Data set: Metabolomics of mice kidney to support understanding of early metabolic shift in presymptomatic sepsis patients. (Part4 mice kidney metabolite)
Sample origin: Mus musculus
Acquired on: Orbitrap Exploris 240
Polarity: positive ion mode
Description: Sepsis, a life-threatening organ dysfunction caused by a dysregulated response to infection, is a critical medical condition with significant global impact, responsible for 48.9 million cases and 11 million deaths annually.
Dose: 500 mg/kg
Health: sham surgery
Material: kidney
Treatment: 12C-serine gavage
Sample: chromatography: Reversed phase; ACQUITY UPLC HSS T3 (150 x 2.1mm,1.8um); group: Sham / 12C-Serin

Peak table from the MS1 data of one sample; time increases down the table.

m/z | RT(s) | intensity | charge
854.808 | 437 | 5.7e5 | -
769.232 | 437 | 5.2e5 | -
855.034 | 437 | 4.9e5 | -
819.213 | 437 | 4.7e5 | -
961.410 | 437 | 4.3e5 | -
747.180 | 437 | 3.7e5 | -
747.426 | 437 | 3.5e5 | -
183.102 | 437 | 3.4e5 | -
843.732 | 437 | 2.8e5 | -
794.106 | 437 | 2.8e5 | 3
169.122 | 437 | 2.3e5 | -
314.850 | 437 | 2.1e5 | -
675.589 | 437 | 1.8e5 | -
651.353 | 438 | 1.1e6 | -
842.054 | 438 | 1.0e6 | -
651.604 | 438 | 8.8e5 | -
776.254 | 438 | 8.6e5 | -
626.867 | 438 | 8.1e5 | 2
776.198 | 438 | 7.8e5 | -
842.251 | 438 | 7.2e5 | -
841.852 | 438 | 5.9e5 | -
769.432 | 438 | 5.5e5 | -
819.378 | 438 | 4.4e5 | -
841.654 | 438 | 4.1e5 | -
867.458 | 438 | 3.7e5 | -
715.170 | 438 | 3.6e5 | -
123.117 | 438 | 2.8e5 | -
367.238 | 438 | 2.0e6 | -
776.359 | 438 | 7.4e5 | -
776.306 | 438 | 5.9e5 | -
819.267 | 438 | 5.6e5 | -
776.146 | 438 | 3.8e5 | -
821.964 | 438 | 3.8e5 | -
819.435 | 438 | 3.7e5 | -
195.138 | 438 | 3.6e5 | -
737.287 | 438 | 2.6e5 | -
101.096 | 439 | 1.2e6 | -
804.207 | 439 | 8.7e5 | 2
804.459 | 439 | 7.2e5 | -
83.085 | 439 | 4.7e5 | -
109.101 | 439 | 4.2e5 | -
945.005 | 439 | 3.8e5 | -
227.125 | 440 | 1.8e6 | -
172.133 | 440 | 1.7e6 | -
155.107 | 440 | 9.0e5 | -
195.099 | 440 | 4.8e5 | -
185.116 | 440 | 4.4e5 | -
776.411 | 440 | 3.9e5 | -
756.204 | 440 | 3.5e5 | -
173.117 | 440 | 3.2e5 | -
380.252 | 440 | 8.6e5 | -
213.160 | 440 | 3.4e5 | -
570.317 | 441 | 1.6e6 | -
129.091 | 441 | 7.1e5 | -
720.558 | 441 | 5.7e5 | 2
832.431 | 441 | 2.3e5 | -
198.149 | 442 | 1.1e6 | -
737.390 | 442 | 5.0e5 | -
89.071 | 442 | 1.1e6 | -
177.127 | 442 | 6.0e5 | -
792.088 | 442 | 5.1e5 | 3
186.149 | 442 | 3.6e5 | -
207.159 | 443 | 1.6e6 | -
792.307 | 443 | 1.2e6 | -
842.447 | 443 | 1.1e6 | -
758.305 | 443 | 1.1e6 | -
685.760 | 443 | 1.1e6 | -
745.390 | 443 | 1.1e6 | -
758.402 | 443 | 1.0e6 | -
758.202 | 443 | 9.3e5 | -
891.343 | 443 | 9.3e5 | -
792.530 | 443 | 9.0e5 | -
792.641 | 443 | 8.6e5 | -
713.177 | 443 | 8.4e5 | -
685.560 | 443 | 8.4e5 | -
713.276 | 443 | 7.9e5 | -
853.815 | 443 | 7.4e5 | 3
891.466 | 443 | 7.4e5 | -
842.336 | 443 | 7.2e5 | 3
713.377 | 443 | 7.0e5 | -
713.075 | 443 | 6.3e5 | -
713.477 | 443 | 5.9e5 | -
745.613 | 443 | 5.9e5 | -
151.096 | 443 | 5.6e5 | -
265.070 | 444 | 2.0e6 | -
183.138 | 444 | 1.0e6 | -
856.697 | 444 | 1.0e6 | 2
856.951 | 444 | 1.0e6 | -
758.103 | 444 | 9.7e5 | -
95.085 | 444 | 9.3e5 | -
222.146 | 444 | 9.0e5 | -
842.557 | 444 | 7.3e5 | -
201.149 | 444 | 6.2e5 | -
685.861 | 444 | 5.7e5 | -
165.127 | 444 | 5.2e5 | -
761.733 | 444 | 1.6e6 | 3
761.844 | 444 | 1.5e6 | -
856.823 | 444 | 1.3e6 | -
857.072 | 444 | 1.1e6 | -
685.660 | 444 | 9.3e5 | -
689.367 | 444 | 6.5e5 | -
857.324 | 444 | 5.2e5 | -
636.694 | 445 | 1.4e6 | 3
761.621 | 445 | 1.3e6 | 3
955.038 | 445 | 4.7e5 | -
88.076 | 445 | 3.7e5 | -
304.894 | 445 | 2.3e5 | -
663.759 | 446 | 2.0e6 | -
663.158 | 446 | 1.8e6 | -
828.696 | 446 | 1.6e6 | 1
762.177 | 446 | 5.4e5 | -
903.513 | 446 | 5.2e5 | -
700.367 | 446 | 1.8e6 | -
777.850 | 446 | 1.7e6 | 3
875.081 | 446 | 1.7e6 | 2
875.457 | 446 | 1.6e6 | -
700.268 | 446 | 1.5e6 | -
700.568 | 446 | 1.5e6 | -
700.668 | 446 | 1.1e6 | -
812.458 | 446 | 9.8e5 | 2
874.955 | 446 | 9.2e5 | -
625.339 | 446 | 8.4e5 | 3
814.439 | 447 | 2.0e6 | 2
651.753 | 447 | 2.0e6 | -
700.467 | 447 | 1.8e6 | -
607.005 | 447 | 1.5e6 | -
607.674 | 447 | 1.5e6 | -
911.007 | 447 | 1.5e6 | -
910.003 | 447 | 1.3e6 | -
652.555 | 447 | 1.1e6 | -
856.573 | 447 | 5.8e5 | -
372.286 | 447 | 5.6e5 | -
875.709 | 447 | 5.6e5 | -
784.443 | 448 | 8.2e5 | -
748.419 | 448 | 1.8e6 | -
309.227 | 448 | 1.7e6 | -
779.829 | 450 | 1.6e6 | -
969.291 | 450 | 1.6e6 | -
779.631 | 450 | 1.2e6 | -
203.086 | 450 | 1.1e6 | -
762.223 | 450 | 9.4e5 | -
797.246 | 451 | 7.0e5 | -
930.978 | 452 | 7.0e5 | -
783.640 | 453 | 2.0e6 | -
783.840 | 453 | 2.0e6 | -
784.041 | 453 | 1.9e6 | -
212.164 | 453 | 1.3e6 | -
158.027 | 454 | 1.6e6 | -
236.072 | 454 | 1.3e6 | -
929.277 | 455 | 7.0e5 | -
878.753 | 456 | 2.0e6 | -
744.026 | 456 | 1.9e6 | -
619.521 | 456 | 1.8e6 | -
620.189 | 456 | 1.6e6 | -
799.140 | 456 | 1.6e6 | -
347.170 | 456 | 1.1e6 | -
929.028 | 456 | 1.0e6 | -
799.324 | 456 | 7.6e5 | -
798.957 | 456 | 1.9e6 | -
878.548 | 456 | 1.7e6 | -
878.850 | 456 | 1.7e6 | -
798.683 | 456 | 1.1e6 | -
878.450 | 456 | 1.0e6 | 2
879.055 | 456 | 8.5e5 | -
799.232 | 456 | 8.4e5 | -
203.128 | 457 | 1.2e6 | -
238.179 | 457 | 4.7e5 | -
181.122 | 458 | 8.6e5 | -
505.317 | 458 | 8.6e5 | -
381.254 | 459 | 1.1e6 | -
236.907 | 459 | 2.8e5 | -
205.143 | 460 | 1.1e6 | -
824.449 | 460 | 9.0e5 | -
241.141 | 460 | 6.3e5 | -
186.149 | 460 | 5.6e5 | -
807.023 | 460 | 3.3e5 | -
169.122 | 460 | 3.0e5 | -
201.148 | 460 | 2.9e5 | -
332.161 | 460 | 2.0e6 | -
337.116 | 460 | 8.2e5 | -
315.134 | 460 | 6.1e5 | -
685.192 | 461 | 1.1e6 | -
685.393 | 461 | 9.4e5 | -
384.296 | 461 | 9.3e5 | -
367.269 | 461 | 9.3e5 | -
856.238 | 461 | 9.2e5 | 2
856.491 | 461 | 9.1e5 | -
163.075 | 461 | 8.1e5 | -
685.593 | 461 | 6.7e5 | -
381.298 | 461 | 2.7e5 | -
259.238 | 462 | 1.5e6 | -
217.122 | 463 | 1.6e6 | -
233.117 | 463 | 4.0e5 | -
299.062 | 464 | 1.1e6 | -
495.224 | 464 | 9.6e5 | -
891.264 | 464 | 6.6e5 | -
810.964 | 465 | 9.6e5 | -
113.060 | 465 | 7.4e5 | -
763.054 | 465 | 5.4e5 | -
172.133 | 465 | 3.7e5 | -
151.148 | 465 | 3.3e5 | -
891.356 | 466 | 2.0e6 | 2
891.759 | 466 | 1.9e6 | -
891.658 | 466 | 1.9e6 | -
266.152 | 466 | 1.8e6 | 1
298.178 | 466 | 1.5e6 | -
810.873 | 466 | 1.5e6 | -
243.195 | 466 | 1.4e6 | -
810.325 | 466 | 1.1e6 | -
227.212 | 466 | 9.0e5 | -
242.212 | 466 | 8.9e5 | -
249.148 | 466 | 6.4e5 | -
95.085 | 466 | 6.4e5 | -
235.133 | 466 | 5.4e5 | -
812.688 | 466 | 4.3e5 | -
314.850 | 466 | 3.4e5 | -
823.052 | 466 | 3.0e5 | -
109.101 | 466 | 1.6e6 | -
821.670 | 466 | 7.1e5 | -
815.682 | 466 | 3.9e5 | -
241.178 | 467 | 7.7e5 | -
821.360 | 467 | 4.1e5 | -
617.357 | 468 | 3.4e5 | -
236.907 | 468 | 3.2e5 | -
346.223 | 468 | 7.4e5 | -
269.174 | 468 | 2.4e5 | -
88.968 | 468 | 2.0e5 | -
175.112 | 469 | 8.6e5 | -
191.164 | 469 | 5.3e5 | -
219.138 | 469 | 3.6e5 | -
225.043 | 470 | 9.2e5 | -
264.055 | 470 | 6.2e5 | -
240.196 | 470 | 4.6e5 | -
183.138 | 470 | 2.6e5 | -
267.195 | 470 | 2.6e5 | -
332.161 | 470 | 2.6e5 | -
123.117 | 470 | 1.9e5 | -
170.154 | 470 | 7.4e5 | -
237.157 | 470 | 7.0e5 | -
241.141 | 470 | 5.1e5 | -
215.164 | 470 | 3.9e5 | -
201.149 | 470 | 3.3e5 | -
100.076 | 470 | 2.2e5 | -
265.104 | 471 | 1.1e6 | -
308.170 | 471 | 6.1e5 | -
237.147 | 471 | 4.9e5 | -
102.091 | 472 | 2.9e5 | -
130.159 | 472 | 2.6e5 | -
99.044 | 472 | 2.2e5 | -
281.174 | 472 | 2.1e5 | -
174.992 | 473 | 1.5e6 | -
534.255 | 473 | 1.1e6 | -
348.990 | 473 | 7.2e5 | -
350.987 | 473 | 6.4e5 | -
98.984 | 473 | 5.9e5 | -
254.994 | 473 | 5.0e5 | -
956.648 | 474 | 4.7e5 | -
392.228 | 474 | 4.7e5 | -
244.206 | 474 | 3.6e5 | -
382.837 | 474 | 2.4e5 | -
304.894 | 474 | 4.6e5 | -
223.117 | 474 | 2.0e5 | -
266.139 | 476 | 8.5e5 | -
202.180 | 476 | 7.1e5 | -
197.154 | 476 | 3.0e5 | -
248.128 | 476 | 2.8e5 | -
242.211 | 476 | 4.5e5 | -
620.292 | 477 | 8.9e5 | -
803.302 | 477 | 3.7e5 | -
803.014 | 477 | 3.5e5 | -
702.890 | 477 | 2.5e5 | -
853.744 | 477 | 2.0e5 | -
802.875 | 477 | 1.9e5 | -
803.160 | 478 | 3.1e5 | -
702.765 | 478 | 2.3e5 | -
225.149 | 478 | 1.5e6 | -
139.148 | 478 | 1.3e6 | -
396.275 | 478 | 2.9e5 | -
203.128 | 478 | 2.7e5 | -
205.159 | 478 | 2.4e5 | -
217.143 | 478 | 2.4e5 | -
81.070 | 479 | 1.2e6 | -
177.127 | 479 | 1.1e6 | -
179.107 | 479 | 7.3e5 | -
309.204 | 479 | 6.1e5 | -
135.080 | 479 | 6.0e5 | -
97.101 | 479 | 5.8e5 | -
277.179 | 479 | 3.8e5 | -
427.317 | 479 | 3.3e5 | -
187.148 | 479 | 2.8e5 | -
209.154 | 480 | 1.2e6 | -
213.148 | 480 | 3.3e5 | -
213.185 | 480 | 2.5e5 | -
371.241 | 481 | 1.3e6 | 1
225.196 | 481 | 1.3e6 | -
228.269 | 481 | 7.1e5 | -
181.122 | 481 | 4.0e5 | -
384.275 | 481 | 3.3e5 | -
285.206 | 481 | 3.2e5 | -
307.188 | 481 | 2.5e5 | -
361.327 | 481 | 7.6e5 | -
376.298 | 481 | 6.7e5 | -
295.190 | 481 | 5.4e5 | -
490.265 | 481 | 4.2e5 | -
297.242 | 481 | 2.3e5 | -
198.185 | 482 | 6.6e5 | -
340.348 | 482 | 3.2e5 | -
299.062 | 482 | 3.1e5 | -
313.077 | 482 | 2.1e5 | -
238.142 | 482 | 2.0e5 | -
251.047 | 483 | 1.8e5 | -
288.290 | 483 | 1.0e6 | -
194.115 | 483 | 2.1e5 | -
437.194 | 484 | 1.0e6 | -
227.201 | 484 | 7.6e5 | -
446.254 | 484 | 7.2e5 | -
319.175 | 484 | 3.6e5 | -
700.729 | 484 | 3.2e5 | 3
210.185 | 484 | 1.9e5 | -
302.269 | 485 | 1.5e6 | -
249.206 | 485 | 1.5e6 | 1
119.085 | 485 | 7.7e5 | -
359.316 | 485 | 6.0e5 | -
171.138 | 485 | 5.7e5 | -
173.154 | 485 | 3.7e5 | -
184.170 | 485 | 3.6e5 | -
281.138 | 485 | 3.5e5 | -
341.305 | 485 | 3.5e5 | -
460.270 | 485 | 3.5e5 | -
223.169 | 485 | 3.1e5 | -
115.112 | 485 | 2.1e5 | -
616.177 | 485 | 1.8e6 | 1
381.298 | 485 | 1.4e6 | 1
219.138 | 485 | 8.7e5 | -
254.211 | 485 | 4.1e5 | -
620.364 | 485 | 4.0e5 | -
271.188 | 485 | 3.5e5 | -
397.271 | 485 | 1.8e5 | -
225.091 | 486 | 3.0e5 | -
230.248 | 487 | 7.0e5 | -
214.253 | 487 | 5.4e5 | -
217.122 | 487 | 4.7e5 | -
369.384 | 487 | 2.2e5 | -
331.217 | 487 | 3.6e5 | -
283.188 | 487 | 3.5e5 | -
171.102 | 488 | 1.9e6 | -
129.055 | 488 | 8.8e5 | -
189.112 | 488 | 7.1e5 | -
430.347 | 488 | 6.1e5 | -
706.329 | 488 | 5.6e5 | -
143.070 | 488 | 4.5e5 | -
253.180 | 488 | 4.1e5 | -
111.044 | 488 | 3.1e5 | -
377.301 | 488 | 3.0e5 | -
209.154 | 489 | 1.5e6 | 1
249.146 | 489 | 9.8e5 | -
135.117 | 489 | 4.1e5 | -
177.127 | 489 | 3.6e5 | -
153.127 | 489 | 3.2e5 | -
200.237 | 489 | 3.2e5 | -
149.132 | 489 | 2.5e5 | -
253.141 | 489 | 2.5e5 | -
219.174 | 489 | 2.3e5 | -
221.117 | 489 | 1.4e6 | -
278.209 | 489 | 1.3e6 | -
135.080 | 489 | 1.3e6 | -
277.180 | 489 | 1.0e6 | -
290.269 | 489 | 9.7e5 | -
310.235 | 489 | 8.9e5 | -
149.096 | 489 | 6.3e5 | -
201.127 | 489 | 4.1e5 | -
294.206 | 489 | 3.5e5 | -
149.060 | 489 | 2.5e5 | -
239.200 | 489 | 2.0e5 | -
387.193 | 490 | 3.6e5 | -
182.009 | 490 | 2.1e5 | -
87.077 | 492 | 2.4e5 | -
347.125 | 493 | 1.4e6 | 1
311.128 | 493 | 5.8e5 | -
356.186 | 493 | 3.8e5 | -
223.075 | 493 | 3.1e5 | -
451.353 | 493 | 2.7e5 | -
363.099 | 493 | 2.5e5 | -
217.162 | 493 | 1.8e5 | -
230.248 | 494 | 4.6e5 | -
304.248 | 494 | 2.0e5 | -
149.023 | 495 | 1.4e6 | -
177.055 | 495 | 7.7e5 | -
251.127 | 495 | 5.3e5 | -
163.039 | 495 | 4.9e5 | -
203.143 | 495 | 4.0e5 | -
217.143 | 495 | 2.1e5 | -
601.375 | 495 | 1.8e6 | 1
623.388 | 495 | 1.4e6 | -
239.162 | 495 | 1.2e6 | -
111.117 | 495 | 9.5e5 | -
304.300 | 495 | 8.2e5 | -
263.082 | 495 | 5.5e5 | -
633.507 | 495 | 3.1e5 | 1
491.309 | 496 | 1.5e6 | -
